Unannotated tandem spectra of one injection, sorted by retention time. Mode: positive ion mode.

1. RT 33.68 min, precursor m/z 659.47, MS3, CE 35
mass <- c(311.3284, 407.2755, 408.4963, 447.3046, 464.2057, 465.1410, 561.8094, 562.5041, 572.2850, 573.2818)
ab <- c(622, 224, 355, 218, 270, 388, 458, 714, 1000, 203)

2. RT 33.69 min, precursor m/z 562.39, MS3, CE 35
mass <- c(310.1769, 311.4236, 367.4258, 368.2932, 407.3936, 408.4005, 446.9481, 465.2681)
ab <- c(385, 88, 668, 825, 269, 1000, 118, 81)

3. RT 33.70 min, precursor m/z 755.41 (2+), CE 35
mass <- c(310.2767, 407.2620, 446.3312, 464.2780, 561.3572, 621.5354, 658.4112, 698.3823, 950.5755, 1047.6511)
ab <- c(208, 818, 200, 179, 729, 221, 1000, 455, 377, 221)

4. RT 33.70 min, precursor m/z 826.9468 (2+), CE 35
mass <- c(550.3943, 561.4507, 644.0717, 692.7228, 769.4464, 770.1245, 898.5502, 995.6298, 1103.6398, 1104.7192)
ab <- c(727, 198, 185, 273, 308, 195, 234, 182, 1000, 545)

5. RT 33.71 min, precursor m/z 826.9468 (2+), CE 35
mass <- c(550.3577, 551.4133, 692.7846, 769.7175, 792.0079, 898.5327, 899.6375, 995.5645, 1103.6069, 1104.6586)
ab <- c(593, 155, 285, 352, 190, 191, 124, 178, 1000, 550)

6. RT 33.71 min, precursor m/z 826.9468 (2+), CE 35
mass <- c(550.4021, 551.5015, 561.4981, 644.2003, 692.6375, 743.6107, 769.7009, 1103.6099, 1104.5828, 1105.7300)
ab <- c(855, 234, 168, 201, 284, 200, 447, 1000, 697, 283)

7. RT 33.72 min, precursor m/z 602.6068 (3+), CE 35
mass <- c(585.8346, 591.0394, 591.9250, 672.6429, 708.3594, 721.0550, 765.0958, 821.4647, 822.1690, 830.4621)
ab <- c(49, 803, 119, 99, 60, 125, 292, 767, 1000, 94)

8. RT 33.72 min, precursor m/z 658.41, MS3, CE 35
mass <- c(213.2575, 252.0408, 310.3101, 349.2572, 407.2766, 446.4094, 464.2228, 543.5418, 561.3592, 571.4921)
ab <- c(246, 153, 541, 340, 626, 120, 453, 108, 1000, 606)

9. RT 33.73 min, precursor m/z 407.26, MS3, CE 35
mass <- c(115.9617, 194.9887, 213.1126, 310.2545)
ab <- c(91, 111, 1000, 703)

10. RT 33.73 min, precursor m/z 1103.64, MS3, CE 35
mass <- c(367.2765, 464.5079, 561.3711, 658.5317, 719.6309, 755.4222, 776.8159, 909.5094, 988.1537, 1006.6014)
ab <- c(107, 99, 1000, 427, 72, 73, 54, 763, 97, 584)

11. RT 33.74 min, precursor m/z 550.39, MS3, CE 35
mass <- c(340.1894, 382.4133, 394.5070, 437.3183, 479.2802, 505.4600, 508.5219, 522.4184, 532.3876, 533.3976)
ab <- c(262, 352, 203, 806, 255, 428, 391, 1000, 440, 914)

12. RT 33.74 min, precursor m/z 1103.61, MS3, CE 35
mass <- c(367.1763, 464.4150, 543.2136, 561.1848, 658.4581, 755.5475, 909.5597, 988.4778, 1006.6228, 1085.5059)
ab <- c(194, 322, 103, 281, 293, 286, 1000, 89, 355, 113)

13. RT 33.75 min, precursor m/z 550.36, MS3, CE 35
mass <- c(340.3372, 382.3198, 394.2591, 437.3862, 479.4811, 505.4389, 508.3940, 522.4315, 532.4793, 533.4658)
ab <- c(235, 406, 247, 1000, 143, 331, 433, 848, 472, 797)

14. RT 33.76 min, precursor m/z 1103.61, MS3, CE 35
mass <- c(367.1357, 446.5753, 464.4280, 561.4518, 640.2870, 658.4012, 755.3494, 909.5819, 988.5178, 1006.6112)
ab <- c(111, 122, 115, 1000, 177, 480, 432, 573, 210, 380)

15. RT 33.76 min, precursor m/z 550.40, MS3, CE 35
mass <- c(382.3078, 394.0808, 437.3061, 479.4191, 505.4042, 508.4326, 522.4034, 532.3383, 533.3755, 534.2672)
ab <- c(262, 476, 625, 292, 383, 241, 834, 592, 1000, 217)

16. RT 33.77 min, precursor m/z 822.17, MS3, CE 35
mass <- c(537.0230, 551.1295, 652.0667, 708.5663, 756.7729, 765.2968, 766.0257, 768.4889, 807.6597, 808.5023)
ab <- c(109, 70, 53, 78, 66, 436, 47, 41, 1000, 117)

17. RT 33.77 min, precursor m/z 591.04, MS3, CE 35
mass <- c(409.3272, 449.2543, 453.1029, 498.9553, 532.9886, 548.8405, 550.8343, 570.6255, 577.3321, 579.3574)
ab <- c(252, 221, 241, 246, 266, 456, 285, 355, 246, 1000)

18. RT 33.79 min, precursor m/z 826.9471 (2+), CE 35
mass <- c(550.3896, 561.4000, 692.5136, 743.1519, 769.7468, 791.5146, 898.5701, 995.6080, 1103.5981, 1104.6458)
ab <- c(742, 164, 308, 230, 343, 130, 255, 139, 1000, 446)

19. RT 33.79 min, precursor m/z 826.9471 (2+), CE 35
mass <- c(550.3736, 551.4769, 692.7026, 743.1716, 769.7397, 791.5966, 898.5775, 995.6829, 1103.6379, 1104.6619)
ab <- c(817, 175, 255, 244, 460, 136, 222, 148, 1000, 580)

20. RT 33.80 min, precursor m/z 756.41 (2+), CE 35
mass <- c(407.2512, 561.3513, 621.6301, 658.4218, 698.7245, 852.8326, 901.4428, 950.6201, 951.6277, 1047.6213)
ab <- c(708, 972, 472, 636, 1000, 479, 478, 756, 434, 485)

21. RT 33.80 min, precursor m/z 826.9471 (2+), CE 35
mass <- c(550.4131, 551.4266, 692.7045, 743.6635, 769.5038, 770.1323, 898.5950, 1103.5988, 1104.6306, 1105.6243)
ab <- c(882, 267, 283, 165, 205, 239, 231, 1000, 718, 183)

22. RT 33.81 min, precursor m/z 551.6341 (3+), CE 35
mass <- c(429.6842, 461.7518, 462.3652, 513.5256, 644.1467, 692.6232, 734.3469, 743.0643, 769.4455, 770.0754)
ab <- c(866, 230, 220, 423, 444, 956, 1000, 588, 988, 808)

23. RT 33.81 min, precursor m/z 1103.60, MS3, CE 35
mass <- c(367.3577, 543.5220, 561.3192, 658.3940, 755.5420, 812.4702, 909.5070, 988.6143, 1006.6780, 1085.6017)
ab <- c(372, 238, 845, 267, 441, 148, 1000, 180, 716, 246)

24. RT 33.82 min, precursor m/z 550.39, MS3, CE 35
mass <- c(382.0965, 394.2395, 436.3076, 437.3510, 479.5380, 505.5077, 508.2283, 522.4338, 532.4700, 533.3408)
ab <- c(407, 405, 412, 791, 534, 374, 455, 861, 530, 1000)

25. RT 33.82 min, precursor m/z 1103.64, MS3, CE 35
mass <- c(464.4454, 561.3896, 658.4528, 755.5486, 794.6119, 812.7410, 909.5229, 988.5037, 1006.4973, 1085.3591)
ab <- c(137, 1000, 372, 800, 123, 130, 896, 277, 864, 185)

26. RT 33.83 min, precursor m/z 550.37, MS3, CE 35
mass <- c(382.2673, 394.1697, 437.4407, 491.5364, 505.4655, 508.2332, 522.4024, 523.3384, 532.4222, 533.3961)
ab <- c(509, 372, 622, 174, 401, 354, 1000, 215, 481, 874)

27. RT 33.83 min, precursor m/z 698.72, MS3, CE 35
mass <- c(504.4445, 524.5848, 592.6024, 601.5267, 602.5646, 650.0975, 650.9378, 678.3826, 684.7358, 689.6862)
ab <- c(161, 798, 221, 1000, 250, 347, 218, 161, 281, 646)

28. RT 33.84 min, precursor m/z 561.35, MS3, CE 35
mass <- c(251.9390, 270.1849, 280.1436, 367.2466, 407.2535, 446.4086, 464.3033)
ab <- c(70, 121, 76, 1000, 622, 71, 248)

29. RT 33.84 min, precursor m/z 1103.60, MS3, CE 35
mass <- c(367.2677, 464.4221, 561.5095, 658.3508, 755.4625, 776.4952, 794.6418, 812.5326, 909.6456, 1006.4683)
ab <- c(79, 255, 624, 523, 300, 72, 84, 74, 1000, 324)

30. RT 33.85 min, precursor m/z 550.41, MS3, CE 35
mass <- c(382.1728, 394.2469, 437.1261, 479.4163, 508.4697, 522.4500, 523.4069, 532.3625, 533.3415, 534.3775)
ab <- c(222, 344, 582, 383, 258, 1000, 185, 511, 831, 142)

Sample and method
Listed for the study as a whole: food metagenome, blank sample
Mass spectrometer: LTQ-FT (Thermo Fisher Scientific)
Sample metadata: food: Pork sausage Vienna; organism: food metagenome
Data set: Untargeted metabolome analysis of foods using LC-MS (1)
